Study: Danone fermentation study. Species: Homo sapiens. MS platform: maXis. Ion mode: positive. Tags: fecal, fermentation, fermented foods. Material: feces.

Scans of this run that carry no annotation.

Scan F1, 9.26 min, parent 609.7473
M/Z: 81.0333, 87.0445, 117.0920, 157.1037, 175.1315, 226.9524, 249.1695, 336.9261, 337.0998, 383.9388, 589.3730, 590.3951, 606.3863, 606.4289, 607.4549, 607.7745, 609.7480
Abundance: 43, 14, 30, 17, 29, 34, 12, 26, 17, 15, 11, 15, 11, 12, 13, 15, 999

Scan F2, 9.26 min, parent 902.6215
M/Z: 158.9623, 184.8909, 226.9489, 273.1818, 337.1028, 362.9250, 417.2434, 430.9117, 587.5527, 814.5220, 873.0719, 874.1167, 880.2952, 880.5869, 881.2522, 881.3044, 891.6514, 892.1390, 898.9410, 899.2616, 899.6223, 899.6868, 900.0937, 900.1544, 900.6387, 900.6806, 900.8680, 902.6250
Abundance: 25, 24, 81, 14, 14, 23, 14, 21, 18, 13, 12, 24, 22, 13, 16, 14, 12, 12, 16, 16, 20, 18, 18, 34, 26, 26, 17, 999

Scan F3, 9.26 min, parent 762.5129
M/Z: 81.0313, 101.0715, 117.0960, 157.1268, 158.9631, 164.9203, 177.1195, 184.8859, 226.9485, 242.9318, 325.2125, 352.8003, 417.2480, 430.9279, 456.8298, 488.7748, 543.3553, 556.7609, 620.4320, 710.4728, 712.0009, 731.4708, 739.5068, 740.0062, 740.4926, 760.0391, 760.7741, 762.5129
Abundance: 24, 67, 23, 22, 28, 23, 25, 24, 69, 21, 21, 26, 51, 21, 24, 27, 24, 27, 25, 23, 24, 24, 43, 62, 24, 31, 23, 999

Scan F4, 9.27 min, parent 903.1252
M/Z: 158.9657, 226.9513, 282.1930, 294.9365, 362.9221, 389.2584, 430.9146, 566.8837, 587.5488, 588.5483, 872.5735, 873.0968, 873.5983, 880.2540, 880.9598, 892.6212, 899.2852, 899.6066, 899.9421, 900.1416, 900.5255, 900.6534, 900.7258, 901.1518, 901.4901, 901.5518, 901.6165, 903.1282
Abundance: 11, 27, 7, 9, 16, 8, 25, 12, 11, 8, 12, 27, 19, 8, 8, 8, 18, 32, 10, 46, 9, 53, 9, 37, 8, 18, 114, 999

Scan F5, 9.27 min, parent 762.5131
M/Z: 87.0444, 157.1198, 158.9603, 175.1343, 180.0995, 196.1032, 226.9536, 352.8037, 430.9092, 467.7880, 490.1676, 634.6713, 652.4417, 689.4830, 697.4237, 710.4790, 718.4908, 719.4807, 739.5129, 739.9814, 740.0182, 759.0181, 759.5522, 759.5956, 760.0377, 760.0669, 760.5285, 762.5160
Abundance: 66, 44, 30, 34, 33, 30, 154, 35, 42, 29, 32, 30, 29, 35, 30, 85, 36, 30, 88, 40, 72, 33, 36, 39, 35, 36, 58, 999

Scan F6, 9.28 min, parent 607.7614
M/Z: 117.0918, 157.1217, 158.9616, 200.9493, 226.9484, 233.1748, 244.1689, 245.1652, 267.1842, 273.1856, 306.2250, 505.3375, 530.7966, 589.3003, 592.1450, 603.8792, 604.4172, 604.5577, 605.3962, 605.4468, 606.0259
Abundance: 411, 411, 519, 401, 735, 705, 999, 548, 539, 852, 627, 441, 548, 558, 421, 558, 529, 431, 960, 823, 470

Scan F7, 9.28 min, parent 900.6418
M/Z: 158.9644, 226.9526, 284.8145, 313.2046, 325.2134, 362.9262, 389.2656, 429.2831, 430.9059, 447.2839, 476.3229, 566.8865, 587.5344, 622.4235, 651.5081, 795.5468, 814.5394, 815.5438, 816.3970, 841.5920, 841.9207, 880.6113, 880.9414, 896.6806, 897.5930, 898.6625, 898.9374, 900.6507
Abundance: 361, 609, 130, 178, 140, 358, 187, 133, 193, 140, 146, 146, 140, 162, 136, 162, 162, 136, 165, 162, 187, 441, 197, 152, 197, 203, 371, 999

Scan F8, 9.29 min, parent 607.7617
M/Z: 99.0800, 101.0968, 117.0919, 186.1232, 200.9555, 215.1428, 216.9199, 228.8214, 233.1762, 247.8256, 337.1031, 404.9157, 447.2950, 563.5356, 583.3886, 604.4185, 604.8483, 605.3839, 605.4358, 607.7617
Abundance: 285, 428, 714, 802, 640, 404, 285, 404, 320, 684, 423, 276, 310, 271, 290, 266, 285, 664, 999, 315

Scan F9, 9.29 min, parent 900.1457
M/Z: 117.0900, 158.9631, 175.1323, 216.9219, 226.9520, 313.1866, 352.8017, 362.9135, 387.2325, 389.2569, 430.9128, 432.8808, 498.8871, 505.3189, 563.3781, 679.4614, 737.5046, 738.5125, 777.5580, 841.9072, 854.5873, 880.3011, 880.6068, 880.9575, 881.2713, 892.1232, 896.6021, 898.6247
Abundance: 187, 201, 157, 162, 999, 137, 187, 185, 148, 157, 115, 115, 187, 131, 120, 160, 179, 123, 129, 168, 168, 131, 179, 193, 168, 129, 148, 182

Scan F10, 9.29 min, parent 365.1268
M/Z: 90.9761, 129.9900, 158.9615, 159.0536, 182.8979, 184.8922, 185.8876, 190.1434, 196.8614, 213.9392, 226.9141, 226.9520, 227.9405, 243.0926, 244.1023, 253.8919, 320.8574, 363.1726, 363.2381
Abundance: 841, 110, 292, 62, 103, 384, 76, 72, 65, 182, 79, 999, 72, 144, 58, 79, 69, 86, 240

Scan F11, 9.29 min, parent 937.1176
M/Z: 158.9658, 200.9525, 216.9220, 226.9494, 251.1456, 252.8787, 255.1567, 362.9214, 430.9120, 431.9124, 634.8738, 746.8802, 768.3229, 815.0466, 880.9644, 901.6156, 902.0972, 902.6251, 903.1269, 903.6206, 904.1312, 904.6510, 919.2844, 933.6054, 933.6849, 934.6816, 934.7206, 934.8487
Abundance: 72, 53, 63, 392, 49, 87, 57, 167, 127, 45, 61, 51, 56, 61, 53, 139, 52, 549, 999, 392, 299, 104, 60, 60, 92, 74, 60, 51

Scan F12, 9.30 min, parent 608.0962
M/Z: 157.1006, 186.1233, 200.9484, 213.1102, 248.1609, 255.1490, 267.1742, 351.7323, 389.2472, 447.2979, 565.3721, 587.9501, 590.0646, 604.4077, 605.3867, 605.4764, 606.4269
Abundance: 294, 362, 282, 441, 355, 300, 374, 288, 999, 313, 294, 282, 282, 392, 386, 619, 570

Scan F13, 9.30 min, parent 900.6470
M/Z: 87.0468, 117.0914, 158.9643, 216.9253, 226.9490, 430.9208, 540.8942, 587.5391, 588.5466, 609.2949, 622.4244, 677.4359, 679.4594, 680.4687, 735.5001, 737.4958, 841.9495, 851.5698, 866.5007, 872.5726, 873.0681, 880.2924, 896.2337, 897.9485, 900.6398
Abundance: 278, 162, 225, 147, 761, 184, 144, 225, 153, 309, 240, 144, 234, 225, 140, 206, 218, 162, 153, 465, 206, 218, 134, 162, 999

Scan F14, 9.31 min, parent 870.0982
M/Z: 87.0430, 90.9787, 158.9643, 183.0629, 184.8925, 226.9496, 362.9175, 430.9158, 479.8836, 538.3307, 566.8875, 626.4122, 699.9985, 821.0519, 826.5702, 827.0660, 828.9437, 843.5574, 849.5733, 850.0776, 850.5728, 851.0676, 865.2338, 865.9494, 866.0620, 866.5723, 867.5809, 870.1111
Abundance: 396, 121, 387, 154, 109, 465, 104, 235, 104, 102, 128, 128, 97, 237, 261, 100, 100, 102, 999, 745, 278, 150, 121, 100, 318, 154, 121, 842

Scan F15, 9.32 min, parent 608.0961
M/Z: 81.0312, 175.1346, 186.1267, 215.1448, 233.1735, 243.9406, 244.1692, 248.1532, 331.7365, 371.2408, 409.2677, 447.2938, 505.3268, 575.3826, 602.4358, 603.4071, 605.3468, 605.4196, 606.4473
Abundance: 674, 999, 521, 454, 362, 331, 656, 417, 337, 441, 472, 423, 362, 527, 435, 343, 619, 980, 490

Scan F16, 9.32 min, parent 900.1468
M/Z: 90.9772, 99.0798, 184.8871, 226.9512, 273.1823, 284.8155, 352.7997, 362.9258, 371.2402, 372.2453, 389.2556, 430.9184, 447.2922, 483.3636, 506.3479, 563.3671, 621.4197, 680.4604, 680.4973, 737.4971, 811.5451, 841.9233, 853.5992, 872.5761, 873.0804, 895.7299, 897.6645, 900.1508
Abundance: 300, 259, 280, 814, 210, 182, 168, 213, 178, 168, 175, 199, 168, 189, 210, 178, 307, 213, 178, 227, 241, 251, 230, 286, 335, 227, 276, 999

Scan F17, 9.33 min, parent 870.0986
M/Z: 87.0457, 99.0816, 115.0767, 226.1202, 226.9503, 287.1841, 299.1473, 337.8550, 357.1877, 362.9267, 447.2893, 566.8956, 683.4380, 785.5439, 820.5535, 821.0546, 827.0785, 827.5963, 829.0508, 849.5773, 850.0749, 850.5759, 851.0823, 866.0963, 866.5675, 867.5733, 867.9168, 870.0991
Abundance: 417, 79, 89, 102, 371, 80, 92, 80, 84, 233, 79, 166, 112, 110, 133, 221, 97, 90, 92, 999, 655, 517, 202, 167, 138, 133, 80, 774

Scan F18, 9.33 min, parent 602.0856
M/Z: 90.9752, 117.0911, 158.9642, 159.1462, 175.1302, 226.9509, 229.1504, 247.8299, 248.1702, 267.1815, 286.8564, 331.2146, 362.9265, 365.1381, 371.2397, 380.7550, 389.2502, 438.2882, 466.2996, 496.3383, 496.8329, 532.0992, 599.0613, 599.3933, 599.4785, 599.7429, 600.0579, 600.4025
Abundance: 420, 189, 195, 150, 182, 999, 130, 329, 137, 244, 137, 156, 172, 133, 299, 199, 202, 160, 137, 169, 153, 156, 150, 670, 176, 417, 163, 195

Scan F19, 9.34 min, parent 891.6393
M/Z: 117.0902, 175.1334, 186.1278, 226.9567, 233.1737, 244.1643, 273.1845, 302.2021, 331.2265, 360.2458, 360.7569, 389.2499, 418.7847, 445.2759, 505.3360, 563.3769, 621.4329, 679.4636, 737.4975, 795.5421, 887.5943, 888.1077, 888.5955, 888.6748, 889.1239, 889.6120, 889.6688, 890.0924
Abundance: 177, 102, 123, 208, 96, 119, 110, 188, 129, 66, 78, 201, 97, 66, 160, 68, 83, 116, 133, 81, 674, 999, 496, 64, 228, 120, 189, 68

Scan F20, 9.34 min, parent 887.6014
M/Z: 99.0773, 101.0980, 117.0901, 186.1213, 226.9469, 242.8469, 242.9346, 243.9385, 244.1629, 273.1848, 292.1724, 299.9689, 303.9023, 331.2274, 360.2589, 389.2494, 447.2951, 563.3818, 621.4081, 679.4534, 795.5565, 835.5601, 854.5851, 864.5885, 884.6149, 885.5923, 885.6310, 887.6008
Abundance: 49, 51, 134, 42, 164, 47, 42, 54, 96, 91, 43, 42, 43, 46, 62, 56, 70, 49, 57, 71, 44, 46, 46, 70, 67, 56, 63, 999

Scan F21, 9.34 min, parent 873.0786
M/Z: 87.0431, 200.1178, 203.1272, 226.9539, 294.9372, 362.9203, 430.9168, 475.2849, 498.9077, 515.3231, 566.8970, 820.5422, 821.0605, 821.5479, 826.5717, 827.0776, 827.5870, 849.5751, 850.0757, 850.5872, 851.0683, 851.1177, 869.5814, 870.1065, 870.4305, 870.5996, 871.1053, 873.0796
Abundance: 20, 6, 11, 22, 9, 11, 11, 7, 10, 14, 16, 17, 8, 9, 7, 8, 9, 68, 65, 18, 19, 8, 7, 100, 8, 77, 66, 999

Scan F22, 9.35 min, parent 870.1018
M/Z: 87.0440, 158.9613, 184.1063, 226.1122, 226.9521, 362.9276, 430.9081, 498.8959, 566.8958, 792.0251, 798.0498, 820.5474, 821.0538, 821.5572, 826.5529, 826.5945, 827.0825, 828.0916, 849.5744, 849.9735, 850.0795, 850.5756, 851.0792, 866.0590, 866.5947, 868.1249, 868.5597, 870.1055
Abundance: 179, 133, 72, 99, 458, 143, 84, 78, 114, 77, 75, 71, 106, 75, 108, 103, 78, 87, 999, 72, 588, 577, 142, 83, 201, 86, 89, 569

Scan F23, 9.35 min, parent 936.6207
M/Z: 158.9641, 216.9237, 226.9506, 227.9601, 294.9353, 362.9285, 420.7818, 427.2574, 430.9146, 442.8165, 452.9943, 456.5115, 462.8459, 530.8406, 746.6597, 789.9416, 873.0729, 880.5921, 902.1254, 902.6261, 903.1268, 903.6296, 904.1301, 913.6749, 914.6022, 932.1586, 932.6339, 933.6654
Abundance: 158, 78, 528, 63, 46, 62, 58, 42, 114, 44, 42, 49, 69, 65, 42, 44, 62, 63, 109, 999, 949, 595, 438, 62, 90, 59, 71, 74

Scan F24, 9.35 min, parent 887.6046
M/Z: 117.0901, 158.9681, 186.1263, 215.1474, 216.9234, 223.0582, 226.9535, 233.1815, 244.1390, 272.9379, 273.1851, 284.8157, 291.2155, 313.2022, 320.8620, 360.7552, 505.3378, 564.3852, 621.4238, 679.4546, 737.5026, 861.2492, 865.0864, 872.4080, 885.1175, 885.6348, 885.9654, 887.6017
Abundance: 109, 67, 77, 70, 67, 55, 291, 53, 77, 53, 108, 60, 62, 54, 72, 55, 124, 62, 53, 62, 57, 57, 72, 58, 105, 55, 58, 999

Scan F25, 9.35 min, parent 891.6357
M/Z: 101.0923, 117.0905, 158.9697, 175.1336, 176.1359, 226.9520, 244.1683, 331.2351, 352.8033, 389.2613, 447.2937, 505.3348, 563.3672, 619.4087, 621.4160, 679.4339, 679.4681, 841.9144, 864.6010, 865.0997, 887.6011, 888.0975, 888.4202, 888.6059, 888.9753, 889.1143, 889.6178, 889.6602
Abundance: 154, 191, 111, 198, 99, 309, 97, 94, 99, 113, 185, 120, 143, 104, 97, 97, 104, 134, 196, 102, 628, 999, 97, 722, 111, 221, 164, 219

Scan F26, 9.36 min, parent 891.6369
M/Z: 87.0456, 99.0798, 117.0901, 175.1304, 216.9166, 226.9515, 233.1771, 244.1691, 273.1866, 302.2039, 331.2109, 343.2177, 389.2609, 430.8745, 505.3566, 556.7628, 621.4158, 679.4918, 737.5124, 795.5439, 796.5565, 853.5814, 887.5977, 888.1079, 888.5474, 888.6105, 889.0898, 889.6760
Abundance: 127, 125, 259, 175, 99, 353, 94, 261, 223, 160, 94, 94, 191, 120, 114, 99, 232, 125, 228, 138, 107, 110, 880, 999, 171, 620, 261, 138

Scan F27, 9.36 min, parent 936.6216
M/Z: 158.9613, 216.9243, 226.9490, 227.9693, 252.8767, 345.1964, 362.9225, 430.9189, 462.8557, 556.7543, 873.0921, 879.8487, 880.9332, 896.6763, 902.1209, 902.2379, 902.4290, 902.6223, 903.1249, 903.6254, 904.0184, 904.1281, 904.6257, 905.1161, 919.8770, 932.1628, 932.6357, 933.0970
Abundance: 68, 84, 201, 43, 51, 43, 79, 79, 44, 39, 62, 41, 58, 57, 74, 42, 56, 874, 999, 666, 48, 153, 77, 78, 43, 56, 117, 60

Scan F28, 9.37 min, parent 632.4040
M/Z: 80.9546, 90.9776, 158.9632, 184.9665, 226.9515, 294.9373, 362.9202, 380.2362, 435.2812, 467.2767, 477.2918, 585.3887, 609.0843, 609.2461, 609.4170, 609.7473, 610.0175, 610.0838, 610.4130, 610.7418, 628.7549, 629.1003, 629.4055, 629.4568, 629.5463, 629.7533, 629.8102, 630.5307
Abundance: 47, 86, 230, 53, 999, 51, 83, 49, 47, 56, 48, 100, 52, 82, 703, 486, 45, 270, 196, 122, 57, 56, 48, 74, 48, 78, 66, 48

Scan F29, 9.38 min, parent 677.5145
M/Z: 158.9685, 200.9568, 225.1106, 226.9465, 252.8880, 255.0071, 271.9744, 290.9738, 294.9012, 318.8745, 337.1058, 348.2532, 365.1374, 366.1407, 372.9689, 397.2977, 443.8167, 471.3062, 471.8467, 609.4123, 631.3958, 673.8046, 674.4862, 674.8268, 674.9209, 675.4515, 675.9424, 677.5156
Abundance: 108, 97, 74, 76, 87, 74, 74, 79, 82, 87, 539, 74, 999, 166, 71, 79, 97, 74, 92, 95, 210, 92, 87, 97, 76, 626, 105, 786

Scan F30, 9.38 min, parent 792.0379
M/Z: 158.9656, 204.9881, 215.1658, 216.9220, 226.9538, 252.8746, 314.1782, 320.8639, 326.8760, 352.9012, 362.9315, 365.9702, 447.9077, 488.8733, 556.7750, 660.8043, 747.4906, 754.7580, 756.4927, 757.0093, 765.1935, 765.5274, 768.5286, 782.0180, 789.0601, 789.7231, 790.5098, 792.0396
Abundance: 224, 78, 87, 171, 306, 85, 85, 103, 75, 112, 85, 75, 94, 87, 105, 85, 107, 80, 142, 105, 75, 94, 85, 75, 98, 87, 197, 999

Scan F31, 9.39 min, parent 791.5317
M/Z: 158.9643, 184.8848, 216.9210, 226.9514, 352.8055, 362.9327, 420.8766, 457.2964, 486.9417, 488.8820, 515.8906, 525.8340, 747.4894, 750.5892, 754.0075, 756.9699, 764.8804, 765.1962, 768.5363, 769.0318, 769.5338, 773.5503, 787.5316, 788.5716, 788.8397, 789.0565, 789.5470, 791.5350
Abundance: 124, 38, 70, 186, 38, 78, 96, 37, 39, 35, 48, 39, 37, 36, 48, 61, 92, 40, 64, 38, 59, 43, 76, 66, 36, 103, 124, 999

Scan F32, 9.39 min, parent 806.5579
M/Z: 90.9788, 158.9647, 216.9200, 226.9522, 232.9112, 242.8443, 243.9463, 252.8678, 324.1581, 336.9348, 343.2162, 362.9295, 373.2134, 430.9154, 436.4998, 446.8149, 498.9024, 599.4650, 776.0084, 783.2032, 783.8718, 784.1963, 802.2998, 802.6179, 803.5891, 803.6193, 804.5185, 806.5595
Abundance: 88, 172, 84, 642, 72, 94, 78, 76, 72, 92, 106, 208, 74, 174, 80, 88, 100, 80, 76, 126, 98, 112, 80, 204, 92, 122, 76, 999

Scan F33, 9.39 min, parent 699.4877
M/Z: 87.0428, 90.9742, 158.9646, 224.1009, 224.9535, 226.9174, 226.9518, 337.1023, 362.9289, 394.8832, 417.2287, 417.2870, 419.2563, 420.2665, 427.2419, 430.9160, 498.9075, 566.8966, 617.3970, 629.4500, 673.7789, 680.4639, 695.7277, 695.9740, 696.1128, 696.4693, 697.4801, 699.4784
Abundance: 96, 133, 469, 79, 79, 74, 999, 152, 420, 79, 76, 81, 614, 106, 110, 317, 128, 118, 103, 101, 93, 120, 206, 120, 86, 169, 250, 530

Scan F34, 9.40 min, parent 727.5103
M/Z: 87.0461, 158.9603, 184.8846, 203.0345, 216.9258, 226.9524, 232.8984, 284.8137, 320.8608, 326.8788, 350.8071, 393.2479, 422.8822, 640.4012, 685.4362, 686.4541, 708.2002, 708.8145, 709.7424, 709.8081, 724.0168, 724.5074, 724.6052, 724.9983, 725.1530, 725.4955, 725.6017, 725.8304
Abundance: 228, 369, 315, 228, 456, 697, 241, 429, 637, 255, 241, 255, 261, 342, 999, 416, 241, 308, 295, 261, 416, 664, 429, 704, 409, 932, 248, 617

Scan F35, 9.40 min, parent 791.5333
M/Z: 83.0724, 158.9635, 201.7706, 226.9537, 284.8154, 408.6837, 430.9131, 488.7679, 488.8655, 626.8350, 660.7972, 739.9846, 740.0283, 747.4877, 756.5096, 757.0090, 764.5287, 765.2148, 765.8544, 769.5369, 770.5068, 781.3389, 788.0313, 788.5285, 788.8913, 789.0559, 789.5392, 791.5356
Abundance: 28, 77, 25, 77, 56, 33, 25, 37, 31, 30, 38, 30, 28, 54, 50, 32, 30, 32, 28, 33, 32, 25, 47, 32, 27, 96, 50, 999

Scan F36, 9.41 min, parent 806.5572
M/Z: 99.0873, 134.9906, 150.1238, 157.1173, 158.9646, 177.1168, 216.9224, 226.9524, 298.9813, 337.1152, 352.7979, 362.9324, 430.9081, 487.3250, 498.8917, 634.8724, 782.8370, 783.5385, 785.2260, 785.4030, 786.0330, 796.0654, 802.6051, 802.8245, 803.5997, 804.0796, 804.6093, 806.5542
Abundance: 38, 36, 56, 57, 162, 35, 64, 386, 35, 77, 42, 103, 96, 54, 51, 43, 36, 87, 45, 36, 58, 42, 115, 47, 66, 131, 84, 999

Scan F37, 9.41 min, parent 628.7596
M/Z: 157.0942, 158.9601, 175.0429, 190.8969, 216.9164, 226.9525, 235.1688, 247.8257, 324.9403, 327.2280, 352.7998, 353.8055, 364.2585, 373.2265, 438.7907, 517.3510, 519.0418, 554.3626, 609.4141, 609.6844, 609.7556, 610.0870, 610.4175, 625.4080, 625.9120, 626.4210, 626.9225, 628.7606
Abundance: 67, 250, 69, 67, 69, 719, 65, 72, 67, 72, 74, 96, 76, 67, 67, 87, 67, 65, 428, 69, 200, 96, 156, 102, 67, 211, 111, 999

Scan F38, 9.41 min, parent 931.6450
M/Z: 148.9841, 158.9650, 226.9556, 227.9570, 337.1048, 362.9245, 372.9576, 402.9410, 430.9154, 448.8479, 460.9120, 556.7726, 587.5482, 669.4600, 687.1308, 775.9954, 792.5109, 821.6113, 864.7681, 901.6048, 902.1056, 902.6174, 903.1319, 903.6210, 908.6412, 929.2946, 929.6665, 931.6438
Abundance: 78, 225, 308, 109, 85, 112, 76, 76, 201, 82, 98, 85, 103, 74, 82, 74, 85, 74, 80, 107, 136, 604, 506, 161, 94, 87, 91, 999

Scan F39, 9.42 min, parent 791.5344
M/Z: 157.1219, 158.9625, 216.9184, 226.9518, 252.8794, 294.9387, 352.8921, 420.8795, 488.8779, 556.7560, 625.4148, 634.3641, 739.5134, 765.2028, 768.5240, 769.0428, 773.0328, 787.5364, 787.5827, 787.7954, 788.0211, 788.5322, 788.9034, 789.0482, 789.5414, 789.8891, 789.9944, 791.5365
Abundance: 26, 24, 28, 73, 19, 32, 15, 25, 42, 18, 16, 15, 24, 28, 44, 30, 15, 19, 16, 38, 31, 19, 20, 87, 66, 36, 17, 999

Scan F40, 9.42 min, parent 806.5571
M/Z: 129.9854, 157.1190, 158.9635, 226.9534, 251.1060, 324.2579, 336.9285, 362.9224, 378.8439, 430.9204, 496.8672, 498.9077, 539.3036, 574.9624, 782.4348, 782.8466, 783.1770, 783.5364, 802.5289, 802.5999, 802.8571, 802.9108, 803.1834, 803.5330, 803.6278, 804.0673, 804.5795, 806.5560
Abundance: 24, 49, 73, 183, 26, 26, 37, 35, 24, 44, 27, 41, 23, 29, 29, 28, 38, 38, 55, 39, 38, 24, 24, 29, 32, 57, 56, 999

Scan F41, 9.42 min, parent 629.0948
M/Z: 158.9663, 177.1186, 195.1510, 198.1177, 226.9507, 252.8765, 267.1681, 294.9419, 326.8660, 326.9539, 336.9213, 338.0953, 343.2216, 524.8483, 587.8345, 603.8130, 609.4111, 609.7609, 610.4166, 625.4050, 625.4733, 626.3373, 626.5728, 626.7708, 626.9048, 627.4154, 627.5069, 629.0957
Abundance: 110, 36, 43, 35, 385, 39, 35, 39, 40, 42, 41, 51, 48, 42, 42, 37, 129, 40, 57, 63, 40, 69, 48, 42, 44, 103, 37, 999

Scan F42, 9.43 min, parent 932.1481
M/Z: 117.0900, 158.9656, 184.8860, 226.9499, 237.1427, 320.8635, 325.2177, 352.7988, 353.7956, 362.9243, 462.8886, 480.1617, 488.8716, 615.5848, 812.5677, 840.9194, 878.6117, 901.6126, 902.0968, 902.6179, 903.1104, 903.6191, 907.6335, 928.6662, 929.6130, 929.6744, 930.6363, 932.1465
Abundance: 114, 61, 56, 283, 57, 79, 50, 79, 49, 85, 46, 48, 63, 49, 44, 48, 54, 142, 117, 246, 173, 92, 50, 64, 55, 45, 400, 999

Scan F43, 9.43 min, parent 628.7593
M/Z: 81.0317, 158.9652, 186.1208, 226.9529, 247.8405, 267.1873, 273.1904, 293.1962, 294.9367, 326.8603, 364.2508, 421.9116, 422.8918, 447.2812, 553.3615, 591.2223, 609.4140, 609.7444, 610.0846, 625.4254, 625.4835, 626.3901, 628.7640
Abundance: 22, 45, 31, 267, 21, 21, 24, 30, 34, 20, 23, 26, 21, 22, 27, 21, 65, 62, 60, 46, 29, 21, 999

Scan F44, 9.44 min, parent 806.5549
M/Z: 87.0448, 90.9785, 157.1210, 158.9620, 184.8961, 226.9508, 252.8761, 283.0973, 285.2067, 310.8337, 430.9116, 500.9193, 502.9362, 532.8209, 536.0092, 566.9066, 687.3820, 768.5226, 782.8605, 783.5222, 785.5182, 786.0435, 802.5417, 803.3965, 803.6008, 804.0863, 804.5988, 806.5595
Abundance: 25, 25, 32, 36, 23, 203, 27, 27, 23, 28, 76, 39, 41, 25, 25, 23, 31, 31, 31, 63, 27, 29, 91, 25, 41, 35, 112, 999

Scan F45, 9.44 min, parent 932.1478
M/Z: 158.9631, 226.9527, 321.8687, 329.2394, 352.8913, 362.9276, 385.9985, 430.9041, 488.8974, 587.5348, 645.1049, 698.4794, 777.5349, 844.5599, 879.1213, 880.3043, 894.1146, 901.6002, 902.0977, 902.6093, 902.7126, 903.1307, 929.1779, 929.6442, 930.1759, 930.3711, 930.6291, 932.1447
Abundance: 44, 206, 29, 28, 29, 95, 28, 34, 42, 31, 29, 35, 29, 36, 35, 38, 29, 122, 88, 120, 38, 82, 60, 150, 83, 34, 213, 999

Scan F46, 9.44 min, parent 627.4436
M/Z: 117.0925, 175.1292, 184.8918, 216.9373, 226.9505, 233.1776, 239.0239, 267.1765, 286.8579, 326.8780, 352.8043, 371.2393, 415.2348, 420.7825, 451.8644, 558.0259, 609.7299, 623.7236, 624.7521, 625.3253, 625.4233, 625.6334
Abundance: 245, 155, 217, 292, 999, 250, 207, 189, 221, 165, 283, 245, 189, 170, 174, 160, 221, 174, 189, 198, 368, 203

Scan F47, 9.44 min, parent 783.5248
M/Z: 158.9659, 226.9505, 235.1806, 252.8952, 272.9406, 287.1887, 327.0524, 337.1124, 410.8515, 467.2953, 571.9432, 748.9875, 764.1721, 764.5243, 764.8611, 765.1844, 765.5751, 767.6179, 777.5710, 779.5050, 779.5513, 781.2163, 781.5229, 781.8876, 783.5337
Abundance: 171, 110, 74, 84, 72, 130, 66, 76, 90, 94, 72, 82, 80, 161, 80, 70, 68, 72, 86, 94, 84, 72, 241, 168, 999

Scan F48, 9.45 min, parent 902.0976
M/Z: 87.0451, 158.9623, 226.9518, 255.1522, 362.9245, 371.2381, 430.8983, 587.5474, 770.8465, 814.5331, 849.5681, 872.5832, 873.0803, 878.5929, 879.1003, 879.4703, 879.5891, 880.0823, 880.2711, 880.6007, 881.6060, 898.9363, 899.1181, 899.2669, 899.6225, 900.1305, 900.2720, 902.0977
Abundance: 33, 24, 82, 12, 24, 15, 21, 32, 13, 12, 13, 21, 13, 62, 55, 13, 31, 15, 17, 27, 16, 22, 88, 28, 93, 92, 20, 999

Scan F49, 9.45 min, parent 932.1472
M/Z: 158.9637, 216.9222, 226.9494, 352.7990, 362.9296, 388.8506, 430.9106, 503.3416, 563.3833, 624.8369, 677.4884, 878.5944, 879.0853, 880.6119, 880.9417, 881.2875, 901.6016, 902.1006, 902.6102, 903.1121, 903.6032, 903.6489, 929.1573, 929.6522, 930.1713, 930.4805, 930.6285, 932.1461
Abundance: 49, 22, 126, 28, 26, 23, 27, 21, 25, 21, 20, 22, 21, 29, 23, 20, 111, 103, 118, 28, 30, 22, 54, 86, 69, 22, 249, 999

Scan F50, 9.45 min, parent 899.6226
M/Z: 87.0409, 184.8857, 198.1262, 200.9508, 216.9256, 226.9503, 233.1739, 261.1686, 362.9272, 430.9066, 473.2803, 587.5391, 625.4113, 749.0396, 781.2040, 815.5442, 841.9142, 842.2528, 849.5685, 850.5774, 878.5956, 879.0298, 879.1004, 879.6043, 880.1031, 894.9647, 897.1378, 899.6194
Abundance: 198, 141, 99, 141, 94, 999, 106, 99, 193, 270, 126, 106, 99, 121, 99, 106, 111, 116, 203, 106, 870, 111, 801, 420, 257, 109, 99, 396

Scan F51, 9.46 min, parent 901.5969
M/Z: 87.0452, 90.9806, 158.9631, 226.9510, 362.9164, 430.9127, 699.4929, 815.0343, 841.9155, 842.2518, 855.5919, 878.5945, 879.0198, 879.0880, 879.5993, 880.1014, 880.2825, 880.5973, 880.9435, 881.2952, 895.8293, 898.6509, 898.9471, 899.1168, 899.2689, 899.6136, 899.9417, 901.5972
Abundance: 32, 13, 23, 64, 16, 28, 10, 10, 13, 9, 11, 69, 12, 54, 40, 21, 10, 15, 26, 14, 9, 10, 20, 72, 35, 85, 15, 999
